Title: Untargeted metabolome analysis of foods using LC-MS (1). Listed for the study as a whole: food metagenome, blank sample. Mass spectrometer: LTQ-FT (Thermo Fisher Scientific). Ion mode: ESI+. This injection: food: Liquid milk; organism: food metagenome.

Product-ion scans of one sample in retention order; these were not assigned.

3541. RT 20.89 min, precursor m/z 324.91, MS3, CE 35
307.584 100
199.255 82
162.812 73
144.920 51
281.109 31
288.728 28

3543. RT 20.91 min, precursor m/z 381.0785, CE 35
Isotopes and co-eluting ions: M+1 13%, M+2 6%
335.097 100
340.207 57
362.945 42

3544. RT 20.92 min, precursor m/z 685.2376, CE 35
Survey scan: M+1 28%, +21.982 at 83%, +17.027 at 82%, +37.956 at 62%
667.683 100
668.287 67
505.922 29
523.745 25

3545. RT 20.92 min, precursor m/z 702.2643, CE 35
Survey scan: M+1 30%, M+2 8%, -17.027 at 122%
643.158 100
531.525 68
412.072 45
565.199 34
665.462 17

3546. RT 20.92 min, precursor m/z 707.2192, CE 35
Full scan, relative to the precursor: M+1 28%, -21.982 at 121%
365.173 100
366.285 61
311.808 3

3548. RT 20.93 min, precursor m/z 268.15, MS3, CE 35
212.065 100
252.182 7

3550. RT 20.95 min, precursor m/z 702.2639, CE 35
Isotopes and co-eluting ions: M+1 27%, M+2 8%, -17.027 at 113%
613.089 100
622.201 73
596.892 58
481.968 31
545.926 28
643.876 15

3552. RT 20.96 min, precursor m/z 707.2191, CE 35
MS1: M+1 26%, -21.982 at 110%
365.244 100
366.281 52
653.534 3

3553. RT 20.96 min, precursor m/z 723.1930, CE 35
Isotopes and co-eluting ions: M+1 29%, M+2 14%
552.993 100
551.923 97
381.382 85

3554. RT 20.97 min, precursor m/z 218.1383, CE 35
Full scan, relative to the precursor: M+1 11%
158.943 100
84.917 37
144.059 3

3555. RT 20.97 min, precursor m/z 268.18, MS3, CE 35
212.052 100
252.189 6

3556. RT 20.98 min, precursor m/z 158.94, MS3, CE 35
84.829 100
141.000 2

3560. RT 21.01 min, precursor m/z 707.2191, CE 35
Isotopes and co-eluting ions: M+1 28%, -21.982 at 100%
366.150 100
365.197 89
626.825 7
645.536 7
347.896 5
662.535 1
690.250 1

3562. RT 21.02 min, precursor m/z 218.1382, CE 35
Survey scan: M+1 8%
159.045 100
84.952 45
144.113 5

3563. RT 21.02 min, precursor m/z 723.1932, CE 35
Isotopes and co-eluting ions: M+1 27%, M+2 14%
352.226 100
382.232 47

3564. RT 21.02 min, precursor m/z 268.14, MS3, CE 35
212.045 100
252.098 4
184.078 2

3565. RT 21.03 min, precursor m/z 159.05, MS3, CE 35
84.925 100
140.962 2

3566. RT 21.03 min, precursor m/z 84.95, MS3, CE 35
57.211 100

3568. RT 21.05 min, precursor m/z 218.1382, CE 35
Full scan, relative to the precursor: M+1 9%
159.006 100
84.837 34
144.077 1

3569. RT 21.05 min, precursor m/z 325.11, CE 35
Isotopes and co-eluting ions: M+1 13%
268.146 100
269.250 86
288.995 10
271.083 3
211.976 3
258.959 1

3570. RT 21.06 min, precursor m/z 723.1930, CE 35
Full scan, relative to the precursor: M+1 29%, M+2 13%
706.136 100
544.357 95
381.389 91

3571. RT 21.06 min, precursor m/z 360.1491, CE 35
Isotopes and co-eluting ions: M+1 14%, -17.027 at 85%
344.072 100
343.159 27
325.940 26
325.151 18
236.189 13
353.266 10
279.952 9
198.251 7
283.135 6
317.248 6
307.802 5
345.275 5
245.139 5
284.103 3
257.180 2
331.151 2
281.266 2
255.058 2
220.192 2
352.060 2
332.326 2
303.095 1
151.068 1

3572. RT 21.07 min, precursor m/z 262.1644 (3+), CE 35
144.897 100
84.864 42
184.960 13
216.104 11
204.098 7
244.388 6
221.054 5
202.897 4
295.531 3
118.813 3
205.538 2
172.481 1

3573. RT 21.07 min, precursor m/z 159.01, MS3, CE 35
84.877 100
140.834 2

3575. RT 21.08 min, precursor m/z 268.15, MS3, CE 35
212.132 100
252.201 7
184.075 2
120.092 2
120.875 1
253.611 1

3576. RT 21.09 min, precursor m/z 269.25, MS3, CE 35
213.048 100
212.118 45
253.214 27
152.980 3
215.867 1

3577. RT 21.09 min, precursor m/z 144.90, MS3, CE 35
84.951 100
115.052 4

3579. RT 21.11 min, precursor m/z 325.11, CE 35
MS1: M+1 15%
269.258 100
268.201 86
288.976 15
162.954 7
213.123 5
212.222 4
307.289 3
270.992 2
259.001 2
126.930 2

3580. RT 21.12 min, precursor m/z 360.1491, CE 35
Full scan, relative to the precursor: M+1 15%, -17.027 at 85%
344.157 100
343.067 44
353.361 17
335.026 15
326.094 14
272.245 13
281.164 11
301.930 7
352.190 7
271.174 3
301.005 2

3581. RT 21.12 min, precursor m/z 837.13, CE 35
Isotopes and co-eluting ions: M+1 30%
495.080 100
739.383 69
788.310 53
618.793 45
396.753 27
672.786 5
